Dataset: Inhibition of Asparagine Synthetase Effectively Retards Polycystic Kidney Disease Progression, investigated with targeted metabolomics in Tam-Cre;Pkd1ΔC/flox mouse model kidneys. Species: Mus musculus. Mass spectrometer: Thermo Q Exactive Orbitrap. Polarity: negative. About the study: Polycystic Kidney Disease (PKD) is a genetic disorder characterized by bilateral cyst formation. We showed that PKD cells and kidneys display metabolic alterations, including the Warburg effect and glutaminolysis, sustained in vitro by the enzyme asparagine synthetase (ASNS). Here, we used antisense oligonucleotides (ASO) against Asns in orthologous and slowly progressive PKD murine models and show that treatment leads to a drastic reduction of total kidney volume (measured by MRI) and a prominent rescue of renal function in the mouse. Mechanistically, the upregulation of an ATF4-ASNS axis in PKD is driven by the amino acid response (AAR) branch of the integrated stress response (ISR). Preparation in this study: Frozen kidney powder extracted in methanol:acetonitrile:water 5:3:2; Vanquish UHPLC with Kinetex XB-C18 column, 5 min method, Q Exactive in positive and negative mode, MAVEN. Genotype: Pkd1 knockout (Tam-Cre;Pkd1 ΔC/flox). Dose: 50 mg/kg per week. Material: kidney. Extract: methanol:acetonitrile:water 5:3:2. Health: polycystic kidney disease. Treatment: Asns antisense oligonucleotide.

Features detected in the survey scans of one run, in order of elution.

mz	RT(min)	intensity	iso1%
243.124	2.57	7.1e4	-
695.312	2.58	5.2e5	50
87.009	2.58	3.3e5	-
173.082	2.58	1.7e5	-
671.268	2.58	1.3e5	-
229.072	2.58	8.5e4	-
169.051	2.58	6.8e4	-
395.293	2.58	6.1e4	-
513.365	2.58	5.9e4	-
429.213	2.58	5.3e5	28
106.041	2.58	4.9e5	-
83.025	2.58	3.9e5	-
363.210	2.58	3.7e5	33
89.024	2.58	2.7e5	-
698.286	2.58	2.2e5	-
441.263	2.58	1.8e5	-
780.518	2.58	1.4e5	57
671.565	2.58	1.4e5	-
753.226	2.58	1.3e5	-
101.062	2.58	1.3e5	-
266.151	2.58	1.2e5	-
795.518	2.58	1.2e5	73
390.329	2.58	1.1e5	-
457.317	2.58	1.1e5	-
744.497	2.58	9.7e4	-
168.989	2.58	8.6e4	-
710.475	2.58	7.8e4	-
512.290	2.58	7.1e4	-
249.078	2.58	6.9e4	-
101.173	2.58	6.5e4	-
85.030	2.58	6.3e4	-
792.553	2.58	5.8e4	-
82.057	2.58	5.4e4	-
171.103	2.59	3.3e5	-
801.625	2.59	2.3e5	71
614.358	2.59	1.9e5	26
196.028	2.59	1.2e5	-
571.349	2.59	9.2e4	-
527.253	2.59	8.9e4	-
203.056	2.59	8.1e4	-
283.243	2.59	8.1e4	-
283.228	2.59	7.8e4	-
820.563	2.59	7.6e4	-
245.067	2.59	6.6e4	-
299.149	2.59	6.1e4	-
817.580	2.59	6.1e4	-
862.433	2.59	5.7e4	-
408.269	2.59	7.8e4	-
451.325	2.59	7.7e4	-
217.108	2.59	6.9e4	-
136.863	2.60	2.2e5	-
725.493	2.60	8.0e4	-
289.129	2.60	5.3e4	-
569.497	2.60	5.3e5	37
594.375	2.60	2.1e5	-
185.082	2.60	8.8e4	-
355.286	2.60	7.0e4	-
787.532	2.60	6.7e4	-
471.264	2.60	6.5e4	-
660.531	2.60	5.4e4	-
78.919	2.60	5.9e5	-
870.558	2.60	1.4e5	-
157.087	2.60	1.4e5	-
459.351	2.60	1.3e5	-
867.595	2.60	8.7e4	-
760.513	2.60	6.2e4	-
814.560	2.60	6.0e4	-
74.025	2.60	6.0e4	-
390.295	2.61	7.5e4	-
473.367	2.61	5.7e4	-
171.139	2.61	1.7e5	-
299.259	2.61	1.5e5	-
724.486	2.61	8.0e4	-
521.387	2.61	7.0e4	-
146.035	2.61	6.9e4	-
127.001	2.61	6.1e4	-
132.924	2.61	5.7e4	-
903.525	2.61	5.3e4	-
160.038	2.62	9.2e4	-
843.539	2.62	3.8e5	46
136.863	2.62	1.8e5	-
805.580	2.62	8.0e4	-
405.286	2.62	7.4e4	-
285.244	2.62	6.5e4	-
257.139	2.62	5.3e4	-
130.944	2.63	1.3e5	-
375.278	2.63	1.3e5	-
133.992	2.63	8.2e4	-
596.348	2.63	7.9e4	-
538.387	2.63	7.5e4	-
389.346	2.63	7.5e4	-
677.449	2.63	7.3e4	-
571.513	2.63	6.8e4	-
140.986	2.63	6.3e4	-
378.302	2.63	6.2e4	-
367.215	2.63	6.0e4	-
397.332	2.63	2.6e5	28
241.217	2.63	1.8e5	-
869.555	2.63	1.7e5	-
585.364	2.63	1.6e5	-
168.989	2.63	8.0e4	-
654.462	2.63	7.6e4	-
791.514	2.63	7.4e4	-
869.611	2.63	7.2e4	-
126.936	2.63	5.4e4	-
389.326	2.64	5.6e5	-
98.395	2.64	5.0e5	-
789.507	2.64	3.6e5	-
136.863	2.64	1.8e5	-
367.270	2.64	1.5e5	-
160.937	2.64	1.4e5	-
313.238	2.64	1.3e5	-
265.217	2.64	1.2e5	-
375.309	2.64	9.7e4	-
277.184	2.64	9.5e4	-
330.292	2.64	7.8e4	-
73.030	2.64	6.6e4	-
713.996	2.64	8.7e4	-
481.302	2.64	5.9e4	-
306.201	2.64	5.4e4	-
83.025	2.65	5.6e5	-
98.507	2.65	4.2e5	-
389.288	2.65	1.7e5	-
389.273	2.65	1.0e5	-
461.312	2.65	9.8e4	-
217.108	2.65	5.8e4	-
313.165	2.65	8.5e4	-
725.996	2.66	8.4e4	-
161.046	2.66	8.0e4	-
695.465	2.66	7.2e4	-
343.171	2.66	6.2e4	-
135.971	2.66	6.0e4	-
838.560	2.66	5.9e4	-
125.900	2.66	5.9e4	-
88.004	2.67	3.8e5	-
180.034	2.67	3.3e5	-
799.550	2.67	3.2e5	53
790.511	2.67	1.9e5	-
221.390	2.67	1.5e5	-
763.491	2.67	9.2e4	-
486.273	2.67	7.8e4	-
513.355	2.67	7.5e4	-
169.051	2.67	7.4e4	-
679.546	2.67	7.0e4	-
710.475	2.67	6.4e4	-
755.486	2.67	6.1e4	-
194.906	2.67	5.9e4	-
391.326	2.67	5.5e4	-
297.153	2.67	6.4e5	-
173.046	2.67	6.2e5	-
159.939	2.67	5.4e5	-
790.538	2.67	4.7e5	-
98.618	2.67	2.8e5	-
781.502	2.67	1.6e5	-
824.553	2.67	1.6e5	-
241.072	2.67	1.5e5	-
152.002	2.67	1.3e5	-
194.049	2.67	1.3e5	-
723.497	2.67	9.1e4	-
792.550	2.67	8.1e4	-
719.466	2.67	7.1e4	-
443.302	2.67	6.9e4	-
821.534	2.67	6.6e4	-
418.299	2.67	6.4e4	-
85.949	2.67	6.3e4	-
279.127	2.67	6.1e4	-
185.118	2.67	5.9e4	-
701.594	2.68	3.8e5	44
339.209	2.68	3.3e5	-
807.519	2.68	2.0e5	-
341.207	2.68	1.5e5	-
777.625	2.68	1.4e5	57
136.863	2.68	1.3e5	-
299.259	2.68	1.3e5	-
723.478	2.68	7.0e4	-
726.503	2.68	6.1e4	-
367.273	2.68	6.1e4	-
705.571	2.68	5.8e4	-
99.926	2.68	3.2e5	-
231.087	2.68	1.1e5	-
323.190	2.68	1.1e5	-
137.987	2.68	7.7e4	-
248.080	2.69	4.4e5	-
165.019	2.69	2.8e5	-
147.959	2.69	1.9e5	-
720.490	2.69	1.6e5	-
538.377	2.69	8.9e4	-
257.139	2.69	5.5e4	-
185.046	2.69	5.4e4	-
312.172	2.69	3.3e5	-
693.471	2.69	1.9e5	-
327.180	2.69	1.1e5	-
201.113	2.69	7.0e4	-
461.349	2.69	6.9e4	-
669.299	2.69	6.8e4	-
119.976	2.69	6.4e4	-
429.108	2.70	4.8e5	27
465.085	2.70	1.3e5	-
591.321	2.70	8.7e4	-
125.900	2.70	6.1e4	-
